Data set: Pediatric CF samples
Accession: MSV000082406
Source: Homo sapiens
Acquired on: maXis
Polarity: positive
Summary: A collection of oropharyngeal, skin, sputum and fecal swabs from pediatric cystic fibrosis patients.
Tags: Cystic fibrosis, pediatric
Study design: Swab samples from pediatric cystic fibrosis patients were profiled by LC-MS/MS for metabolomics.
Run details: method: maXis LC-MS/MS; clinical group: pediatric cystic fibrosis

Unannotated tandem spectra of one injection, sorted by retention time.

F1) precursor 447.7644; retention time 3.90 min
peak 133.0877 100
peak 89.0605 100
peak 177.1143 99
peak 144.0764 80
peak 181.0490 62
peak 221.1407 58
peak 425.2239 52
peak 283.1706 51
peak 310.0148 42
peak 445.1903 40
peak 307.0290 39
peak 173.0818 37
peak 311.1050 37
peak 220.0661 35

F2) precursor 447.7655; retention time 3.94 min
peak 133.0852 100
peak 177.1123 57
peak 263.0782 41
peak 283.1707 30
peak 144.0758 24
peak 166.0873 23
peak 261.1223 21
peak 181.0514 19
peak 175.0966 18
peak 233.0794 18
peak 284.1808 17
peak 221.1382 17
peak 89.0565 16
peak 407.0569 15

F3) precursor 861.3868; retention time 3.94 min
peak 861.3834 100
peak 211.0938 16
peak 683.9033 14
peak 475.9671 9
peak 391.6588 9
peak 302.1801 8
peak 354.1800 8
peak 311.1421 8
peak 428.0229 8
peak 675.1454 8
peak 281.1294 8
peak 341.1053 8
peak 671.7382 8
peak 443.2717 7

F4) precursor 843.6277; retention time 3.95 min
peak 843.6231 100
peak 697.0971 10
peak 825.4783 10
peak 607.7189 10
peak 429.1496 9
peak 371.0994 9
peak 304.1727 9
peak 465.1517 9
peak 487.1135 9
peak 666.6993 9
peak 443.1347 9
peak 212.0983 8
peak 469.0046 8
peak 654.1612 8

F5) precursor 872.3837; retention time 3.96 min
peak 872.3835 100
peak 177.1154 11
peak 133.0839 10
peak 732.1733 5
peak 868.8940 5
peak 578.3507 5
peak 855.5155 5
peak 520.5643 5
peak 674.8923 5
peak 531.1631 5
peak 781.6665 5
peak 868.3228 5
peak 748.7822 5
peak 127.0758 4

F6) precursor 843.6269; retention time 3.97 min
peak 843.6275 100
peak 337.1024 7
peak 653.2427 7
peak 723.7849 6
peak 265.1486 6
peak 181.0827 6
peak 537.2557 6
peak 365.1300 6
peak 841.2074 5
peak 129.0704 5
peak 568.3525 5
peak 721.2595 5
peak 687.7431 5
peak 675.0931 5

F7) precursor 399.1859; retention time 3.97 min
peak 229.0898 100
peak 247.1009 69
peak 211.0843 30
peak 193.0691 15
peak 230.0942 14
peak 264.0801 13
peak 191.0765 12
peak 245.0651 11
peak 189.0363 10
peak 247.1334 9
peak 163.0751 9
peak 248.1029 9
peak 231.0903 8
peak 137.0363 8

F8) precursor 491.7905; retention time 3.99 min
peak 133.0840 100
peak 177.1121 69
peak 221.1371 52
peak 89.0611 35
peak 124.0814 32
peak 239.1515 22
peak 146.0938 22
peak 309.1650 16
peak 309.1881 15
peak 309.1057 14
peak 131.0742 13
peak 283.1697 13
peak 419.2239 13
peak 333.0534 13

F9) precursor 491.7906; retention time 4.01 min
peak 133.0852 100
peak 177.1118 61
peak 221.1387 36
peak 144.0766 21
peak 188.1037 17
peak 283.1753 15
peak 239.1474 13
peak 89.0600 12
peak 134.0905 11
peak 463.2490 9
peak 279.1534 8
peak 178.1180 8
peak 166.0916 7
peak 175.0977 7

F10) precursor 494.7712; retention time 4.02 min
peak 494.7717 100
peak 177.1095 24
peak 491.7604 21
peak 133.0868 21
peak 175.0929 12
peak 166.0900 12
peak 144.0797 11
peak 89.0613 9
peak 281.1532 9
peak 221.1390 7
peak 432.0575 6
peak 493.2531 6
peak 153.0790 6
peak 360.1216 6

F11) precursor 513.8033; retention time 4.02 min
peak 133.0864 100
peak 221.1378 45
peak 89.0615 38
peak 177.1159 29
peak 131.0697 20
peak 149.0572 18
peak 283.1697 18
peak 229.0747 16
peak 175.0984 15
peak 254.1308 15
peak 298.1448 14
peak 188.1050 14
peak 507.2780 14
peak 173.1187 13

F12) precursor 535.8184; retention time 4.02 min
peak 177.1133 100
peak 221.1374 79
peak 133.0872 75
peak 337.1052 69
peak 89.0583 59
peak 144.0758 53
peak 325.1644 49
peak 166.0921 49
peak 233.0782 49
peak 323.1507 49
peak 325.1200 40
peak 173.0766 37
peak 335.0766 37
peak 267.1557 36

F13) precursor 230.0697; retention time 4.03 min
peak 105.0337 100
peak 149.0596 70
peak 215.0223 54
peak 197.0098 27
peak 178.9996 19
peak 106.0371 17
peak 150.0632 15
peak 160.9900 15
peak 202.0111 4
peak 181.0358 4
peak 184.0051 4
peak 216.0272 3
peak 77.0424 3
peak 163.0278 3

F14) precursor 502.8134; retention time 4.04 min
peak 295.0496 100
peak 233.0773 61
peak 313.0596 57
peak 295.1500 45
peak 285.0642 38
peak 133.0870 33
peak 267.0536 26
peak 177.1115 19
peak 296.0526 12
peak 293.1350 11
peak 291.1165 10
peak 311.0805 9
peak 215.0222 9
peak 314.0651 8

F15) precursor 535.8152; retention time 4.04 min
peak 177.1116 100
peak 133.0857 100
peak 233.0774 94
peak 323.1455 90
peak 325.1180 35
peak 87.0452 35
peak 175.0934 33
peak 234.0781 30
peak 221.1398 29
peak 325.1914 28
peak 527.8029 27
peak 313.0900 25
peak 323.1863 24
peak 325.1467 22

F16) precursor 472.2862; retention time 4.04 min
peak 233.0791 100
peak 261.1087 93
peak 263.1243 58
peak 265.1397 41
peak 230.0701 17
peak 262.1121 17
peak 234.0804 12
peak 363.1234 11
peak 263.0943 9
peak 267.1078 9
peak 235.1026 8
peak 265.0988 8
peak 89.0610 7
peak 283.0239 7

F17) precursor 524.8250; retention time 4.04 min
peak 181.0491 100
peak 185.0814 23
peak 199.0602 15
peak 325.0867 14
peak 133.0852 14
peak 343.1016 11
peak 330.0510 10
peak 313.1354 9
peak 182.0517 8
peak 285.0641 7
peak 233.0834 6
peak 312.0387 5
peak 314.1349 5
peak 155.0715 4

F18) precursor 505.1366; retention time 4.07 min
peak 295.0482 100
peak 285.0637 97
peak 215.0233 79
peak 267.0533 71
peak 313.0579 65
peak 197.0121 28
peak 249.0438 25
peak 178.9999 24
peak 160.9908 19
peak 233.0777 15
peak 298.0239 11
peak 296.0507 8
peak 233.0315 7
peak 307.0311 7

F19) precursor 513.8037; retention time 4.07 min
peak 233.0770 100
peak 230.0695 34
peak 133.0864 28
peak 305.1338 25
peak 177.1151 22
peak 89.0616 16
peak 307.1487 14
peak 234.0786 11
peak 307.1113 8
peak 283.0299 7
peak 319.0354 7
peak 188.1062 7
peak 284.0387 7
peak 303.0376 7

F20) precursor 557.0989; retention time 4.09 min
peak 365.0191 100
peak 347.0091 73
peak 285.0631 37
peak 267.0547 25
peak 366.0201 8
peak 249.0414 8
peak 348.0125 6
peak 215.0229 6
peak 133.0856 6
peak 286.0642 4
peak 367.0174 4
peak 301.0514 4
peak 197.0098 4
peak 177.1147 3

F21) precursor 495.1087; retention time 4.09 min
peak 285.0642 100
peak 215.0218 74
peak 267.0535 68
peak 249.0438 38
peak 303.0291 37
peak 197.0114 35
peak 179.0014 16
peak 286.0688 14
peak 285.0207 12
peak 160.9906 12
peak 181.0481 12
peak 304.0373 9
peak 233.0314 9
peak 268.0542 8

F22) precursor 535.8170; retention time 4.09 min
peak 177.1116 100
peak 133.0874 100
peak 233.0761 79
peak 325.1589 53
peak 325.1279 44
peak 333.1192 37
peak 221.1378 33
peak 324.1062 29
peak 89.0602 28
peak 149.0593 27
peak 485.1978 26
peak 283.1744 25
peak 429.1562 24
peak 323.0961 24

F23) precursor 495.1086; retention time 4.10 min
peak 285.0639 100
peak 215.0221 71
peak 267.0524 56
peak 249.0438 28
peak 197.0119 28
peak 279.1372 23
peak 303.0287 22
peak 286.0671 21
peak 297.1476 16
peak 151.0385 15
peak 233.0330 13
peak 179.0016 13
peak 160.9910 12
peak 285.0222 11

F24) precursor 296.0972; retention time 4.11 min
peak 215.0222 100
peak 197.0112 30
peak 160.9904 27
peak 179.0014 24
peak 223.0745 18
peak 211.0737 13
peak 221.1136 13
peak 285.0692 12
peak 105.0308 12
peak 237.0879 11
peak 267.0511 11
peak 217.0257 10
peak 279.1356 10
peak 207.0824 9

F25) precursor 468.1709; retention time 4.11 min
peak 363.1255 100
peak 282.0967 15
peak 258.0827 15
peak 261.1092 9
peak 364.1322 9
peak 267.0852 8
peak 257.0761 6
peak 215.0605 5
peak 105.0355 5
peak 233.0780 4
peak 230.0663 4
peak 273.0969 4
peak 185.0849 4
peak 206.0518 3

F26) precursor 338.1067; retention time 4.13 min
peak 105.0342 100
peak 215.0210 96
peak 179.0021 41
peak 160.9915 32
peak 216.0268 28
peak 198.0155 23
peak 149.0600 20
peak 201.0080 18
peak 217.0173 18
peak 233.0313 17
peak 197.0105 16
peak 163.0268 16
peak 200.0443 15
peak 267.0543 15

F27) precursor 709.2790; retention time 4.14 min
peak 499.1902 100
peak 500.1933 30
peak 365.1351 21
peak 233.0796 9
peak 366.1341 9
peak 501.2001 4
peak 397.1447 4
peak 496.1930 4
peak 497.1822 4
peak 367.1312 3
peak 415.6637 3
peak 209.1339 3
peak 621.2084 2
peak 501.1158 2

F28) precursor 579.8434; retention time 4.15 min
peak 133.0853 100
peak 89.0592 58
peak 221.1375 58
peak 366.1366 45
peak 177.1119 41
peak 265.1644 39
peak 367.1373 31
peak 166.0885 30
peak 134.0881 27
peak 232.1291 25
peak 337.1076 25
peak 188.1032 23
peak 365.1361 23
peak 338.1122 22

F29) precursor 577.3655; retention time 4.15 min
peak 365.1342 100
peak 366.1387 20
peak 133.0870 16
peak 177.1117 14
peak 233.0818 6
peak 367.1430 4
peak 89.0623 4
peak 221.1358 3
peak 283.1745 3
peak 337.1093 3
peak 265.1588 2
peak 309.1866 2
peak 239.1433 2
peak 245.1451 1

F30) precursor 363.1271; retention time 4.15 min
peak 163.0751 100
peak 215.0195 34
peak 285.0597 33
peak 164.0793 29
peak 267.0524 29
peak 106.0368 25
peak 197.0192 24
peak 121.0336 23
peak 233.0724 22
peak 149.0566 21
peak 181.0382 19
peak 249.0774 17
peak 211.1091 15
peak 243.0964 15

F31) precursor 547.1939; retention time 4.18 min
peak 337.1031 100
peak 338.1068 24
peak 233.0775 17
peak 337.1617 2
peak 339.1035 1
peak 335.1772 1
peak 234.0809 1
peak 337.2218 1

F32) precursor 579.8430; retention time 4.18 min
peak 337.1034 100
peak 338.1078 58
peak 263.0900 52
peak 365.1361 38
peak 366.1361 37
peak 367.1436 36
peak 177.1122 33
peak 133.0874 30
peak 265.1397 29
peak 283.1707 24
peak 233.0786 18
peak 267.1535 16
peak 264.0934 16
peak 134.0905 16

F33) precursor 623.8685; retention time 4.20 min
peak 133.0858 100
peak 177.1124 78
peak 188.1026 31
peak 144.0767 26
peak 221.1358 25
peak 337.1043 23
peak 265.1673 16
peak 622.0267 16
peak 210.1133 14
peak 283.1746 13
peak 311.1491 11
peak 175.0978 11
peak 239.1496 11
peak 223.1562 10

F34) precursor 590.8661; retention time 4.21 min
peak 277.1045 100
peak 337.1050 36
peak 365.1326 24
peak 277.1463 22
peak 279.1561 18
peak 278.1106 17
peak 366.1433 13
peak 177.1104 13
peak 338.1132 7
peak 133.0867 7
peak 142.9359 6
peak 149.0590 6
peak 239.1420 6
peak 421.1494 6

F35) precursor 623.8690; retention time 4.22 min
peak 133.0869 100
peak 337.1042 54
peak 177.1158 29
peak 89.0592 23
peak 307.1452 19
peak 365.1452 18
peak 366.1372 18
peak 311.1436 16
peak 219.1203 16
peak 278.1008 14
peak 622.2740 14
peak 134.0862 13
peak 309.1667 13
peak 622.0356 13

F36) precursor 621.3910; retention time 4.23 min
peak 277.1037 100
peak 278.1030 29
peak 337.0989 28
peak 133.0847 26
peak 177.1072 16
peak 179.1266 13
peak 366.1314 13
peak 309.1276 13
peak 365.1385 13
peak 619.3484 9
peak 309.1760 7
peak 131.0875 7
peak 465.1470 7
peak 89.0639 7

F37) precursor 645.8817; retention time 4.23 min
peak 133.0858 100
peak 177.1129 82
peak 221.1382 57
peak 645.8800 48
peak 149.0582 47
peak 166.0888 43
peak 210.1157 26
peak 89.0608 24
peak 337.1039 24
peak 188.1014 21
peak 178.1178 20
peak 254.1427 19
peak 219.1185 18
peak 353.2166 15

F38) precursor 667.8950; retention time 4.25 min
peak 133.0844 100
peak 177.1118 80
peak 89.0592 71
peak 221.1392 48
peak 265.1664 29
peak 155.0977 27
peak 353.2079 23
peak 667.8908 21
peak 327.1979 18
peak 283.1704 18
peak 210.1177 17
peak 144.0745 15
peak 287.1448 13
peak 223.1541 13

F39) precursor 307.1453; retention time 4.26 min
peak 209.0692 100
peak 191.0594 34
peak 173.0490 16
peak 210.0743 13
peak 155.0384 9
peak 192.0614 8
peak 227.0801 6
peak 128.9856 5
peak 211.0623 4
peak 151.0776 4
peak 174.0511 4
peak 139.0107 3
peak 163.0272 3
peak 169.0509 3

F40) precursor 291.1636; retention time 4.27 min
peak 193.0908 100
peak 273.1568 19
peak 194.0914 17
peak 195.0922 16
peak 209.0669 13
peak 175.0793 12
peak 231.1056 10
peak 157.0706 8
peak 191.0545 7
peak 176.0825 7
peak 289.1293 6
peak 210.0664 5
peak 275.1562 5
peak 123.0788 4

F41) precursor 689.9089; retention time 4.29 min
peak 133.0880 100
peak 177.1132 43
peak 221.1373 42
peak 166.0880 29
peak 210.1174 18
peak 365.1341 15
peak 282.1874 15
peak 254.1354 14
peak 219.1241 13
peak 327.2059 13
peak 337.1031 12
peak 338.1040 11
peak 265.1619 11
peak 234.0965 11

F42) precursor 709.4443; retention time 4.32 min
peak 365.1363 100
peak 366.1370 44
peak 133.0844 19
peak 177.1122 17
peak 367.1459 7
peak 263.1656 7
peak 155.1033 6
peak 397.1934 6
peak 221.1346 6
peak 337.1039 6
peak 395.1697 6
peak 587.1487 5
peak 139.0337 5
peak 486.2546 5

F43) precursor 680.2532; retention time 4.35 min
peak 365.1342 100
peak 337.1038 48
peak 366.1410 23
peak 338.1054 10
peak 131.0870 3
peak 367.1336 3
peak 185.1200 3
peak 335.1777 2
peak 364.1956 2
peak 337.2073 2
peak 366.0870 2
peak 137.0773 2
peak 382.6949 2
peak 209.0751 1

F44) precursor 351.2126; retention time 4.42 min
peak 351.2124 100
peak 106.0711 14
peak 349.1934 14
peak 160.0411 12
peak 105.0321 12
peak 143.0682 11
peak 157.0745 11
peak 215.0216 10
peak 114.0370 9
peak 149.0668 9
peak 123.0867 9
peak 275.1224 8
peak 199.1205 7
peak 199.1440 7

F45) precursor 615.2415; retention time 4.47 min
peak 615.2415 100
peak 303.1177 12
peak 133.0851 9
peak 365.1476 8
peak 275.0710 7
peak 337.1102 7
peak 453.0889 5
peak 362.1441 5
peak 596.3350 5
peak 183.1135 5
peak 117.0811 5
peak 217.1271 5
peak 237.1291 4
peak 131.0889 4

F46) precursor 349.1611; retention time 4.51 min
peak 349.1577 100
peak 215.0205 85
peak 105.0349 73
peak 229.0622 57
peak 199.0437 55
peak 181.0484 53
peak 231.1167 51
peak 179.0340 50
peak 144.9907 46
peak 197.0273 45
peak 149.0590 45
peak 165.0644 44
peak 333.1959 43
peak 341.1573 43

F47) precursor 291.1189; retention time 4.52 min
peak 107.0500 100
peak 209.0714 13
peak 177.0064 11
peak 246.1540 10
peak 120.0352 9
peak 142.0770 8
peak 154.9328 8
peak 108.0508 8
peak 119.0472 8
peak 101.0102 7
peak 161.0295 7
peak 191.0634 6
peak 233.1369 6
peak 210.1031 6

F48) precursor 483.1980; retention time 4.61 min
peak 483.1978 100
peak 481.1709 15
peak 250.0863 10
peak 251.1574 9
peak 212.0770 9
peak 345.0421 8
peak 242.1041 8
peak 107.0512 7
peak 149.0595 7
peak 143.1066 7
peak 235.9812 7
peak 211.0707 7
peak 307.1350 7
peak 425.1690 7

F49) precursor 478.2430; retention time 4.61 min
peak 211.0740 100
peak 281.1507 76
peak 225.0970 23
peak 251.1634 19
peak 212.0742 15
peak 267.1532 11
peak 213.0916 11
peak 215.0251 11
peak 277.1326 10
peak 197.0559 9
peak 263.1456 9
peak 233.1180 8
peak 235.0731 8
peak 435.2908 8

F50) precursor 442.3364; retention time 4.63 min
peak 233.0778 100
peak 285.1384 13
peak 289.0170 12
peak 234.0790 11
peak 123.1176 10
peak 147.0460 10
peak 197.0108 9
peak 199.0384 9
peak 147.1182 8
peak 162.9805 8
peak 173.1361 8
peak 220.8808 8
peak 321.0805 8
peak 117.0881 7

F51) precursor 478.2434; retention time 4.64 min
peak 251.1604 100
peak 252.1602 20
peak 249.1465 15
peak 211.0740 12
peak 281.1565 12
peak 251.1265 11
peak 225.0898 8
peak 233.1519 8
peak 459.2642 7
peak 234.0849 7
peak 249.1042 6
peak 213.0891 6
peak 113.0595 6
peak 219.0132 5

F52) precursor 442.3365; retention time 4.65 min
peak 233.0778 100
peak 215.0577 14
peak 234.0769 13
peak 203.0534 12
peak 267.1235 9
peak 235.1135 9
peak 198.0372 9
peak 283.0827 8
peak 179.0373 8
peak 193.1600 8
peak 293.1778 7
peak 199.1476 7
peak 177.0055 7
peak 331.3681 7

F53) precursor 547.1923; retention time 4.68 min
peak 337.1035 100
peak 338.1083 17
peak 233.0777 16
peak 234.0758 2
peak 365.1383 2
peak 355.1150 2
peak 134.1182 2
peak 319.1691 2
peak 339.1130 2
peak 298.0880 2
peak 335.1729 1
peak 335.1498 1
peak 337.1950 1
peak 413.1797 1

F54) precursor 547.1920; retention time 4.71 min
peak 337.1026 100
peak 338.1064 21
peak 261.1086 16
peak 233.0774 12
peak 339.1094 8
peak 335.1911 3
peak 262.1157 3
peak 456.7138 3
peak 349.1259 3
peak 307.1520 3
peak 337.2005 3
peak 303.1473 3
peak 528.9137 3
peak 310.1328 3

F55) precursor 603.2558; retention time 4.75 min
peak 365.1348 100
peak 366.1381 24
peak 261.1090 16
peak 367.1374 7
peak 337.1037 3
peak 291.1542 2
peak 243.1011 2
peak 399.1112 2
peak 377.1829 2
peak 215.0230 2
peak 263.1092 2
peak 341.1258 2
peak 491.0245 2
peak 437.1967 1

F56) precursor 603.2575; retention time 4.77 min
peak 365.1339 100
peak 366.1367 20
peak 261.1098 16
peak 337.0962 4
peak 291.1513 3
peak 367.1413 3
peak 289.1429 3
peak 387.1488 3
peak 367.2384 2
peak 365.1885 2
peak 369.2092 2
peak 262.1129 2
peak 365.2152 2
peak 93.0684 2

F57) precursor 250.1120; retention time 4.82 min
peak 199.0438 100
peak 105.0335 86
peak 239.0747 77
peak 221.0644 38
peak 181.0338 27
peak 201.0426 22
peak 200.0470 21
peak 163.0228 20
peak 203.0556 19
peak 240.0802 16
peak 241.0737 15
peak 163.0752 15
peak 135.0505 13
peak 133.0329 12

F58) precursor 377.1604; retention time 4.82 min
peak 258.1003 100
peak 105.0335 23
peak 313.0942 21
peak 215.0222 19
peak 295.0853 18
peak 197.0117 7
peak 191.0577 5
peak 259.1030 5
peak 209.0671 5
peak 277.0746 4
peak 179.0005 4
peak 249.0999 4
peak 160.9906 4
peak 163.0751 4

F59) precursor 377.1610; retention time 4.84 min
peak 258.1005 100
peak 295.0839 27
peak 313.0944 26
peak 105.0338 26
peak 215.0219 21
peak 209.0685 11
peak 197.0123 11
peak 163.0762 8
peak 267.1081 6
peak 249.1018 5
peak 277.0744 5
peak 191.0571 5
peak 314.0951 5
peak 179.0025 4

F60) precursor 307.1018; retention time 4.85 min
peak 199.0455 100
peak 105.0326 32
peak 221.0661 20
peak 200.0459 17
peak 135.0492 13
peak 201.0504 12
peak 179.0041 10
peak 215.0233 10
peak 163.0781 9
peak 181.0321 9
peak 305.2071 9
peak 240.0826 8
peak 163.0245 8
peak 222.0711 8

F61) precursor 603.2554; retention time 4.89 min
peak 365.1360 100
peak 261.1079 33
peak 366.1374 23
peak 367.1481 5
peak 262.1127 4
peak 313.0957 2
peak 367.1937 2
peak 363.1814 2
peak 215.0230 1
peak 295.0838 1
peak 323.0778 1
peak 393.0526 1
peak 337.0707 1
peak 369.1898 1

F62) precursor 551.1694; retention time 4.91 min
peak 313.0941 100
peak 331.0610 84
peak 295.0856 56
peak 215.0220 55
peak 333.0578 25
peak 313.0525 23
peak 277.0719 22
peak 197.0117 21
peak 261.1108 21
peak 296.0887 17
peak 332.0630 15
peak 314.0983 14
peak 515.1935 13
peak 399.1101 13

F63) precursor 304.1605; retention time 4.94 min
peak 215.0223 100
peak 287.1130 63
peak 105.0353 51
peak 269.1040 44
peak 247.0853 37
peak 197.0102 33
peak 263.0796 28
peak 239.0741 27
peak 191.0583 27
peak 279.1082 24
peak 221.0662 22
peak 209.0704 21
peak 229.0679 20
peak 199.0494 18

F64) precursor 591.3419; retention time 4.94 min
peak 353.2256 100
peak 261.1094 79
peak 371.2247 21
peak 354.2267 15
peak 335.2057 10
peak 262.1129 9
peak 372.2248 8
peak 271.1422 6
peak 231.1069 6
peak 317.1933 5
peak 355.2313 4
peak 336.2062 4
peak 591.3442 4
peak 373.2231 3

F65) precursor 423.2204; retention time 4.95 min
peak 258.1008 100
peak 295.0893 48
peak 245.1083 32
peak 215.0218 31
peak 369.1892 30
peak 417.1191 30
peak 407.1722 26
peak 387.2034 26
peak 387.2369 23
peak 247.0850 23
peak 399.1173 22
peak 351.1870 22
peak 163.0782 21
peak 197.0828 20

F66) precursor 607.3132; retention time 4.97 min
peak 387.2050 100
peak 369.1947 48
peak 365.1349 43
peak 366.1371 40
peak 261.1077 29
peak 367.1418 19
peak 337.1029 17
peak 351.1846 16
peak 388.2022 15
peak 247.0805 12
peak 293.1731 10
peak 262.1136 9
peak 370.1976 8
peak 269.1072 7

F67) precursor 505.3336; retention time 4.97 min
peak 505.3329 100
peak 267.1555 52
peak 261.1090 31
peak 265.1751 9
peak 262.1133 8
peak 268.1577 7
peak 265.1431 5
peak 215.0254 5
peak 503.2791 3
peak 293.1691 3
peak 313.0870 3
peak 179.0036 2
peak 207.1398 2
peak 447.1715 2

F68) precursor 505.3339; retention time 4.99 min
peak 505.3319 100
peak 267.1534 81
peak 261.1086 28
peak 268.1611 12
peak 265.1436 9
peak 262.1083 8
peak 263.1601 7
peak 293.1675 5
peak 111.0821 5
peak 269.1412 5
peak 353.2065 4
peak 265.1704 4
peak 251.0963 4
peak 269.8963 4

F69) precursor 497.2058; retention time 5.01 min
peak 261.1088 100
peak 259.0928 50
peak 262.1123 11
peak 260.0960 7
peak 437.1764 3
peak 497.2002 3
peak 377.1571 2
peak 175.1088 2
peak 317.1349 2
peak 117.0674 1
peak 378.1541 1
peak 257.1155 1

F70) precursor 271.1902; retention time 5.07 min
peak 105.0331 100
peak 149.0588 55
peak 150.0595 13
peak 105.0749 12
peak 195.0971 11
peak 115.0560 11
peak 146.0521 11
peak 232.0307 10
peak 180.9819 10
peak 225.0136 9
peak 201.0412 9
peak 159.0528 9
peak 106.0367 8
peak 95.0823 8

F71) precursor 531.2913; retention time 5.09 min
peak 261.1100 100
peak 295.1477 23
peak 195.0974 18
peak 293.1679 18
peak 337.1065 15
peak 123.0433 14
peak 291.1490 14
peak 215.0890 13
peak 262.1135 13
peak 277.0817 12
peak 291.1232 11
peak 279.1052 11
peak 233.0786 10
peak 159.0400 10

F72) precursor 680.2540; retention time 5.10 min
peak 365.1354 100
peak 337.1035 40
peak 366.1389 20
peak 338.1022 8
peak 367.1348 3
peak 261.1072 2
peak 259.0911 2
peak 379.1929 2
peak 265.1427 2
peak 367.9982 2
peak 365.0875 2
peak 369.0933 2
peak 147.1169 2
peak 319.1911 2

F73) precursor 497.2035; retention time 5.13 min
peak 259.0930 100
peak 261.1082 51
peak 260.0973 14
peak 262.1115 9
peak 437.1764 5
peak 497.1999 5
peak 377.1552 4
peak 175.1100 3
peak 317.1342 3
peak 117.0700 2
peak 259.1454 2
peak 263.1703 2
peak 438.1676 2
peak 135.0807 1

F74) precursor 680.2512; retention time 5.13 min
peak 365.1349 100
peak 337.1039 40
peak 366.1365 21
peak 338.1081 16
peak 365.1874 4
peak 261.1104 3
peak 95.0504 2
peak 367.1511 2
peak 365.2302 2
peak 509.9175 2
peak 605.3434 2
peak 109.0666 2
peak 195.1216 2
peak 398.9731 2

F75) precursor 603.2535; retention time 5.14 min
peak 365.1340 100
peak 366.1397 24
peak 259.0944 13
peak 261.1130 12
peak 260.0941 6
peak 367.1417 4
peak 262.1114 3
peak 233.0747 3
peak 263.1615 3
peak 368.1797 2
peak 353.1888 2
peak 540.2059 2
peak 150.1033 2
peak 85.0290 2

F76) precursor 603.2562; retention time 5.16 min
peak 365.1354 100
peak 366.1358 27
peak 261.1066 13
peak 259.0914 11
peak 337.1023 8
peak 338.1090 4
peak 367.1403 3
peak 361.1246 2
peak 233.0665 2
peak 260.1003 2
peak 140.0836 2
peak 393.0458 2
peak 174.1324 2
peak 367.2099 2

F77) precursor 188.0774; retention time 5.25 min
peak 107.0489 100
peak 147.0829 11
peak 133.0625 11
peak 121.0669 10
peak 108.0534 6
peak 163.0069 5
peak 145.0627 4
peak 132.0626 4
peak 119.0855 4
peak 123.0098 4
peak 183.0534 3
peak 181.0161 3
peak 125.0420 3
peak 159.0854 3

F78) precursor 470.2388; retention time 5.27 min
peak 261.1083 100
peak 357.1364 33
peak 233.0778 23
peak 107.0490 19
peak 339.1228 17
peak 283.1678 16
peak 262.1117 15
peak 358.1390 7
peak 259.0912 6
peak 355.1213 5
peak 108.0522 4
peak 170.0660 4
peak 284.1707 4
peak 263.0750 3

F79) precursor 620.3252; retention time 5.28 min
peak 357.1370 100
peak 365.1339 57
peak 323.1570 50
peak 320.1549 37
peak 339.1252 34
peak 283.1684 31
peak 107.0497 25
peak 223.0852 24
peak 337.1028 24
peak 338.0994 20
peak 320.6530 18
peak 261.1042 15
peak 358.1356 15
peak 307.0903 14

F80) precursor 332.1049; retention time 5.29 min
peak 149.0594 100
peak 105.0338 91
peak 150.0616 14
peak 140.0134 7
peak 201.0389 5
peak 91.0564 4
peak 213.0545 3
peak 79.0555 3
peak 107.0442 3
peak 137.0585 3
peak 106.0425 3
peak 247.0898 3
peak 117.9978 3
peak 135.1166 3

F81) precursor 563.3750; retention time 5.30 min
peak 563.3739 100
peak 337.1079 16
peak 143.0883 13
peak 351.2010 7
peak 261.1134 6
peak 561.3450 6
peak 249.1452 6
peak 201.1219 6
peak 233.0797 5
peak 366.1429 5
peak 219.1355 4
peak 297.0948 4
peak 307.1892 4
peak 332.0994 4

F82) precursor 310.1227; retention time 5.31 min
peak 116.0170 100
peak 166.9557 95
peak 118.0339 35
peak 100.0222 24
peak 184.9720 13
peak 215.0228 12
peak 159.1115 10
peak 117.0213 9
peak 124.0211 9
peak 102.9849 7
peak 261.0523 7
peak 106.0765 6
peak 87.9949 6
peak 88.9940 6

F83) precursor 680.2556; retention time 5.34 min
peak 365.1352 100
peak 337.1039 59
peak 367.1145 25
peak 366.1374 22
peak 338.1073 15
peak 368.1228 5
peak 332.1041 2
peak 243.1364 2
peak 335.1454 2
peak 469.0399 2
peak 339.1084 2
peak 445.2290 2
peak 245.1596 2
peak 225.1299 2

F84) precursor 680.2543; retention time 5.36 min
peak 365.1353 100
peak 337.1036 83
peak 366.1364 29
peak 338.1074 19
peak 367.1131 17
peak 339.1073 4
peak 368.1198 4
peak 211.1357 3
peak 337.0624 3
peak 365.2272 2
peak 243.1046 2
peak 563.3190 2
peak 353.0264 2
peak 249.1070 2

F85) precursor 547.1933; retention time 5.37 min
peak 337.1037 100
peak 338.1053 21
peak 233.0788 12
peak 261.1046 7
peak 335.1824 3
peak 309.1625 3
peak 251.1355 2
peak 425.0266 2
peak 313.0109 2
peak 263.0511 2
peak 370.2053 2
peak 348.1884 2
peak 485.9885 2
peak 544.3464 2

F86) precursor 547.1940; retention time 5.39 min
peak 337.1021 100
peak 338.1072 20
peak 233.0790 12
peak 105.0354 4
peak 545.3379 3
peak 277.1775 3
peak 340.1070 3
peak 307.1472 2
peak 463.1617 2
peak 262.1212 2
peak 334.1184 2
peak 188.9150 2
peak 327.1325 2
peak 333.1205 2

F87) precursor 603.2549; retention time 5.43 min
peak 365.1352 100
peak 261.1068 19
peak 366.1399 19
peak 337.1078 9
peak 262.1169 8
peak 342.9174 4
peak 429.0351 4
peak 177.0788 4
peak 223.1475 4
peak 133.0850 3
peak 121.1091 3
peak 365.3481 3
peak 375.2188 3
peak 444.1337 3

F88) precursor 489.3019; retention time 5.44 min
peak 489.3043 100
peak 277.1761 30
peak 261.1074 22
peak 314.0591 8
peak 278.1802 8
peak 262.1095 8
peak 310.2722 7
peak 133.1057 7
peak 331.1891 7
peak 289.0880 6
peak 367.0166 6
peak 173.1149 6
peak 286.0377 6
peak 303.0385 6

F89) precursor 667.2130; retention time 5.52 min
peak 353.0985 100
peak 337.1031 54
peak 354.1021 18
peak 609.2504 9
peak 338.1061 9
peak 549.2297 5
peak 227.1421 5
peak 489.2075 3
peak 287.1647 2
peak 335.2192 2
peak 610.2529 2
peak 355.1036 2
peak 339.1177 1
peak 169.1018 1

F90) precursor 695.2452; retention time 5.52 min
peak 353.0984 100
peak 365.1349 92
peak 366.1351 19
peak 354.1026 16
peak 337.1031 6
peak 355.1019 3
peak 338.1118 2
peak 363.1799 2
peak 456.4844 2
peak 353.1636 2
peak 133.1017 1
peak 224.1260 1
peak 367.1414 1
peak 243.0971 1

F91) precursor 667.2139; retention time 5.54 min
peak 353.0985 100
peak 337.1042 47
peak 354.1016 20
peak 609.2515 14
peak 227.1424 11
peak 338.1063 11
peak 549.2314 8
peak 610.2540 4
peak 169.1022 3
peak 287.1634 3
peak 355.1053 3
peak 550.2333 3
peak 489.2106 3
peak 228.1442 2
